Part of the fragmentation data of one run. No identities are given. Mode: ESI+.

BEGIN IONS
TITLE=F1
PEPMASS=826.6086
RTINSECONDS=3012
825.0404 8
824.6529 13
824.5372 15
823.5521 6
822.5278 7
784.7044 8
687.4302 6
649.5073 6
648.4967 6
647.4938 7
458.8215 7
335.2190 7
332.1972 9
173.0842 9
165.1479 16
164.1427 100
163.1063 7
162.1247 10
161.1098 20
146.9781 27
146.0805 6
122.0959 8
END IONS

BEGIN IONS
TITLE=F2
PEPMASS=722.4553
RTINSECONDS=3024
719.5911 4
719.5372 6
718.5558 7
686.4210 18
685.4331 100
667.1862 6
664.4606 4
663.4482 10
626.7692 4
607.3752 4
511.3754 4
495.2773 12
437.1154 6
247.8210 6
184.0771 4
END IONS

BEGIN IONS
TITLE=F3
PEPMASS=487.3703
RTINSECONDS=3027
487.3640 100
172.1120 6
END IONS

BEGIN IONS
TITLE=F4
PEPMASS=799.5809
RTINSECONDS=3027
799.5740 11
797.6164 16
797.5294 18
796.6178 9
796.5361 17
788.6718 5
782.5359 5
755.5473 5
249.1090 8
185.9924 7
139.1278 8
137.1203 16
137.1067 5
136.1107 100
133.0848 6
121.0820 13
END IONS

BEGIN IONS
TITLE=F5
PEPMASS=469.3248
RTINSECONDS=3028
467.2906 100
END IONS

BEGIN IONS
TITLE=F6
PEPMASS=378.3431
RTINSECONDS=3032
378.3322 100
378.2137 5
377.2686 9
377.0190 8
END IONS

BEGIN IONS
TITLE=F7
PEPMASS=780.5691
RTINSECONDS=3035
780.5579 67
777.5663 8
723.6303 6
723.4996 12
722.4839 8
721.4628 9
600.5088 10
599.5015 27
598.4728 17
597.4852 47
578.5249 10
577.5183 11
576.5114 10
575.5031 23
468.2571 5
465.2321 10
441.2318 9
184.0745 21
150.1300 5
146.9834 100
137.1422 5
127.0671 5
123.1152 7
123.1000 8
122.0973 25
119.0580 7
109.1031 7
95.0868 6
END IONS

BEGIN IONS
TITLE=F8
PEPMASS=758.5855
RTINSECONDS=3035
756.5842 8
756.5272 5
755.5579 7
755.5435 7
754.5197 3
495.2636 3
363.9029 3
224.1099 3
185.0781 7
184.0748 100
171.1060 3
146.9833 3
125.0025 7
END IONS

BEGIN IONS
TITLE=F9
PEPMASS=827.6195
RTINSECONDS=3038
827.6152 15
826.0611 5
825.9478 5
825.6467 13
825.5532 12
824.6403 6
824.5957 8
784.5840 6
773.5126 6
771.5082 5
699.4770 7
333.2000 7
184.0726 5
165.1448 13
164.1438 100
162.1111 9
161.1063 9
149.1246 8
146.9832 9
136.1103 7
END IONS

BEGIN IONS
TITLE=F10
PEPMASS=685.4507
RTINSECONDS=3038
683.4102 49
683.2341 65
682.4478 61
676.5063 41
549.4968 75
497.2515 42
383.3024 100
END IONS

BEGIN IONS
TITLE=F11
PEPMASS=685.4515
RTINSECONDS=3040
683.4298 55
683.3165 61
683.2283 85
682.9827 73
674.8264 61
663.4194 45
659.4247 100
620.9184 76
549.4819 45
514.0069 71
505.4787 69
410.3409 52
409.3172 61
409.2786 64
97.0739 74
END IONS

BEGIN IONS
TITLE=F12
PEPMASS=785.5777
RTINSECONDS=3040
785.5792 20
783.5683 66
783.1812 26
782.5668 100
782.2017 33
781.5557 15
780.5793 8
780.5246 12
758.5425 8
724.4955 15
723.4997 13
607.4923 11
601.5096 7
600.5073 8
599.4843 12
578.5200 14
577.5064 15
576.5019 8
529.3805 6
206.0642 8
187.1242 8
185.0694 6
184.0727 27
146.9815 44
124.0848 7
123.1005 24
122.0952 32
116.1343 9
END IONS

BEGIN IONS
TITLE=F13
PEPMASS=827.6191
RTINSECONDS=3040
827.6165 9
825.0859 8
824.5411 10
805.3940 7
785.3166 7
687.6094 8
627.5646 7
489.2680 5
165.1492 26
164.1426 100
161.1117 20
150.1287 7
148.1137 8
135.0106 7
END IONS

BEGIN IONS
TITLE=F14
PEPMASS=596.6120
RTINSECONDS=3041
594.4060 7
593.3635 10
358.3706 11
341.3644 24
340.3597 100
331.3289 6
330.3340 10
314.3465 8
313.3285 29
312.3303 91
311.2970 41
284.2683 19
283.2634 82
270.2823 12
255.9271 8
239.9803 6
121.1014 8
102.0963 8
END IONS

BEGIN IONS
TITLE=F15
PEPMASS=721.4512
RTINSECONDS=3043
719.5724 13
719.1230 7
718.5429 13
717.5934 6
689.9828 6
686.4310 8
685.4411 100
663.4379 9
552.3352 7
551.3433 16
239.2437 10
END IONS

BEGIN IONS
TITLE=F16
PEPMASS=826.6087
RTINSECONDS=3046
826.6110 10
825.0830 10
824.6555 7
824.6212 11
824.5546 13
823.6611 15
823.5841 8
823.5269 6
823.0399 8
648.5170 7
647.4799 6
184.0717 7
165.1467 25
164.1434 100
163.0888 8
162.1059 12
161.1077 20
135.0991 6
END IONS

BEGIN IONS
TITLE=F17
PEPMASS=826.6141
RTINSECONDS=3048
824.9781 7
824.6339 8
824.5443 10
824.5045 5
824.0261 5
823.6058 10
649.5126 6
164.1438 100
164.1037 5
161.1084 12
127.0822 8
END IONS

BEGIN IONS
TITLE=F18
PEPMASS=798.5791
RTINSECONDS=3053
798.5768 13
796.5533 12
796.5247 15
795.5618 7
795.0198 5
782.5656 9
755.4578 9
657.5153 8
455.2849 7
413.2715 20
409.9392 9
184.0750 19
167.9868 11
137.1147 27
136.1535 5
136.1117 100
134.0924 8
121.0912 5
END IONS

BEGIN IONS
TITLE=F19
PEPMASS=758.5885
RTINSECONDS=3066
756.6181 6
756.5242 5
663.4600 3
564.1057 5
434.3053 4
185.0714 16
184.0737 100
182.1828 4
124.9971 4
END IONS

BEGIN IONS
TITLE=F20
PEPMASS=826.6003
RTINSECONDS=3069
824.5598 10
823.6376 9
755.6129 6
683.5577 8
532.3375 6
335.2115 5
165.1470 6
164.1420 100
162.1104 13
161.1061 18
149.1191 10
135.1146 7
119.9963 8
END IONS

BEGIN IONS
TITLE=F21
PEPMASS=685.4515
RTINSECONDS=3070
683.7946 75
683.4455 100
683.4048 65
683.2466 66
671.7405 63
649.5019 46
577.5406 88
549.3696 75
END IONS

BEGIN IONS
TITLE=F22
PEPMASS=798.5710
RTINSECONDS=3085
798.5659 13
796.7181 6
796.5228 13
795.5770 5
795.0387 6
794.6019 7
755.5291 6
184.0709 13
167.9805 7
137.1139 20
136.1116 100
121.1018 7
104.1113 9
END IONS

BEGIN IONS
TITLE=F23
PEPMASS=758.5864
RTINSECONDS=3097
755.6845 3
185.0723 5
184.0750 100
END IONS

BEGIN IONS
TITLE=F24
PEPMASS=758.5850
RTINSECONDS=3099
755.5514 4
185.0801 6
184.0745 100
125.0002 4
104.1079 5
END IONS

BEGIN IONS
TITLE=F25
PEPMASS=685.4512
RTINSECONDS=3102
683.3571 71
683.2614 100
637.2079 56
619.5419 59
611.2177 84
577.5093 75
409.3144 75
240.9191 76
END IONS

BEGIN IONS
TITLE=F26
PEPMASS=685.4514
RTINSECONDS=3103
683.6152 72
683.2482 70
549.4871 100
520.2235 69
484.7916 46
383.3137 48
215.1357 70
END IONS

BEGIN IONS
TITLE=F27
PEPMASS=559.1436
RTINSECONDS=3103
557.3839 89
444.8952 100
283.2777 89
END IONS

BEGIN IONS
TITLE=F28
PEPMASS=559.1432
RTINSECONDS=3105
557.3703 46
557.3294 84
553.1412 77
539.0321 80
364.8336 49
330.8863 51
312.8837 98
262.9050 100
241.9219 58
240.9181 64
222.9058 95
158.9671 53
END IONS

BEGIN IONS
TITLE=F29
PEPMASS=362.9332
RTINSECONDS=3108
361.2571 17
360.3033 27
360.1335 20
226.9496 100
158.9676 25
END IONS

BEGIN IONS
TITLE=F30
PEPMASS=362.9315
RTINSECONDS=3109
360.3264 82
300.8852 47
279.9072 42
227.9675 89
226.9882 38
226.9486 100
158.9670 65
END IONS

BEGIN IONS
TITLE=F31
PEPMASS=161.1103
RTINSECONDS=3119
161.1088 69
149.1214 50
148.1107 19
147.0875 12
146.0835 100
145.0771 28
135.1037 38
134.0973 68
134.0607 7
133.0733 6
131.0652 12
121.0892 6
120.0799 12
119.0718 9
118.0656 12
117.0607 8
106.0681 6
105.0604 8
104.0462 23
91.0510 5
END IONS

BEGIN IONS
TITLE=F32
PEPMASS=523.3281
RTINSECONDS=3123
481.2892 100
362.8544 57
END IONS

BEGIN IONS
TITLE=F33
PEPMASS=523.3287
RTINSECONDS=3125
482.3406 100
390.8712 73
272.8647 67
264.2598 78
END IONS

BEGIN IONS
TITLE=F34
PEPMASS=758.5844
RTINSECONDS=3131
756.5720 5
756.5333 5
755.6510 4
755.5966 3
697.4893 4
688.5630 4
277.1324 3
240.2373 3
184.0744 100
146.9834 3
104.1049 4
END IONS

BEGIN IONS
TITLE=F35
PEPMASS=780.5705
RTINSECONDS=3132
778.5559 9
777.5999 10
777.5500 9
776.5417 8
762.0723 8
744.9748 9
741.3275 9
723.4940 12
721.4764 18
600.4955 21
599.4974 34
598.4840 16
597.4844 19
580.5370 11
577.5245 17
576.5149 12
575.5081 30
563.3358 8
528.7992 8
467.2480 10
466.2473 8
465.2480 9
445.2821 8
441.2556 9
184.0746 37
146.9810 100
122.0905 9
61.0556 8
END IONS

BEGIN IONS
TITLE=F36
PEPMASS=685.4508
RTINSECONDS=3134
683.4493 79
683.4008 56
668.9226 71
604.2860 74
577.5240 49
549.4604 54
396.7719 83
317.1963 100
END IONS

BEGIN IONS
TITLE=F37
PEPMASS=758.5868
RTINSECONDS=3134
756.5519 6
756.5018 6
755.9724 6
755.6027 10
755.5499 5
688.5405 3
687.5344 3
627.3940 5
420.3296 4
185.0758 7
184.1277 5
184.0740 100
124.9941 12
97.0816 6
72.9294 6
END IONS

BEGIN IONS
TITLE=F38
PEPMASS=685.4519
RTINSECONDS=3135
683.4113 47
683.3483 44
683.2282 68
599.4986 46
409.3328 100
383.3086 56
348.0022 63
149.1361 63
END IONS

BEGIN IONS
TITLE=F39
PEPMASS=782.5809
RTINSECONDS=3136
781.0164 12
780.7022 9
780.5479 52
779.5629 10
724.5071 13
723.5034 14
723.4487 17
722.4720 15
721.4722 16
600.4953 21
599.5020 27
597.4862 41
578.5271 13
577.5208 26
576.4863 18
575.5037 44
507.4232 9
395.2086 9
337.2589 9
325.2160 9
312.8697 9
221.0831 9
185.0841 9
184.0726 38
146.9819 100
123.0918 13
109.1009 14
74.0199 10
END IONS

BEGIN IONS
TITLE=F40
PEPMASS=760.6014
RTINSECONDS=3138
758.9935 4
758.5574 16
757.5595 4
757.2787 3
664.4480 5
503.3255 4
305.1364 4
186.0782 4
185.0720 7
184.0731 100
158.9645 3
123.0977 3
END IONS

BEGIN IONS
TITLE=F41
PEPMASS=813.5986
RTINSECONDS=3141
812.0286 5
811.9753 7
811.7682 7
811.6072 11
811.5006 10
810.9921 10
810.6310 11
810.5879 14
810.4938 13
809.6101 4
784.5538 5
748.7465 5
674.4938 4
611.5140 4
591.9957 6
530.3568 5
529.3611 5
319.2197 4
273.1740 3
184.0712 14
151.1290 17
150.1289 100
146.9780 4
135.1058 9
END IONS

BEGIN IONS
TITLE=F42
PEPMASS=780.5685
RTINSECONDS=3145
778.5786 8
777.6093 8
742.3357 16
741.3224 10
724.4851 9
723.4883 10
722.4607 7
721.4939 13
721.4622 13
600.4981 11
599.4874 20
598.4808 13
597.4882 35
578.5096 13
577.5074 23
576.4926 10
575.4932 17
529.3455 10
387.2870 8
385.2818 8
273.2375 7
235.0518 7
184.0742 18
147.9925 10
146.9823 100
129.0598 6
125.0025 7
122.0965 14
END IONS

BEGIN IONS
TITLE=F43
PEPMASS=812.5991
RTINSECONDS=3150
810.9949 22
810.6263 8
810.5732 15
810.4948 36
809.6177 10
809.5643 7
781.0308 6
728.4681 5
673.5006 6
641.4929 7
544.7385 7
319.2152 5
291.1854 5
263.1266 4
185.0826 5
184.0753 12
164.0113 11
151.1309 14
151.1025 8
150.1292 100
148.9960 6
147.0933 8
146.9790 13
135.1065 9
121.1079 7
END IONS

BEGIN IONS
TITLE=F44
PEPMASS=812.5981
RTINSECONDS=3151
812.5934 7
810.9983 40
810.6218 14
810.5019 21
809.5963 15
794.3317 8
768.1146 10
673.4898 15
661.4579 5
529.3486 6
279.2393 7
184.1100 8
184.0748 24
151.1304 17
150.1284 100
146.9790 10
135.1171 11
125.0025 8
END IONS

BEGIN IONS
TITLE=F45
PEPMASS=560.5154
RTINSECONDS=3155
558.8274 44
558.3312 100
312.8781 38
262.8995 35
244.8752 57
242.9096 34
222.9010 33
END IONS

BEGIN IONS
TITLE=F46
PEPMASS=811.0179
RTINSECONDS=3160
811.0135 34
809.4720 6
808.9839 8
808.5753 9
807.5612 8
778.4670 8
755.4941 7
739.5928 9
625.5107 5
609.5123 9
319.2286 10
184.0694 5
151.1331 17
150.1282 100
END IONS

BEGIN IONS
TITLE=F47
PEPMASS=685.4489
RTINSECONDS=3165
683.3934 37
683.2407 100
409.3324 50
384.3409 57
383.3092 46
191.1263 59
END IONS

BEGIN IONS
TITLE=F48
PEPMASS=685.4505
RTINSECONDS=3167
683.4937 52
683.2469 100
637.2034 52
549.4806 53
410.3395 59
311.1841 79
247.2308 56
END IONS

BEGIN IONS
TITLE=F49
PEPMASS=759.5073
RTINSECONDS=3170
757.5767 13
756.5894 4
756.5469 5
755.9778 5
755.5648 6
723.4615 5
722.4216 5
692.5509 3
523.4550 4
491.3541 4
489.0814 4
339.2808 4
301.1733 5
186.0798 4
185.0788 15
184.0736 100
181.0475 4
169.8437 5
66.8949 5
END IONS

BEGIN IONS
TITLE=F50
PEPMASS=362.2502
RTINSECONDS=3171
300.8905 69
300.2730 26
226.9435 100
215.7892 33
158.9669 74
END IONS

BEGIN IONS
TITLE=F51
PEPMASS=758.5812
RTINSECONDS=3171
758.5776 47
756.5976 26
756.5552 21
756.4514 8
755.5479 12
722.9513 10
695.4685 8
687.6077 13
598.5729 15
550.5113 8
261.2246 8
227.1972 17
185.0738 15
184.0736 100
176.1112 15
146.9857 12
124.9963 20
98.9898 9
END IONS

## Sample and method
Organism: Homo sapiens
MS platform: maXis
Study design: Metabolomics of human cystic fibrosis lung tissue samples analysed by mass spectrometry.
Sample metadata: material: lung tissue; method: maXis instrument; clinical group: cystic fibrosis
Study: CysticFibrosis LungTissue
Tags: Cysticn Fibrosis, lung
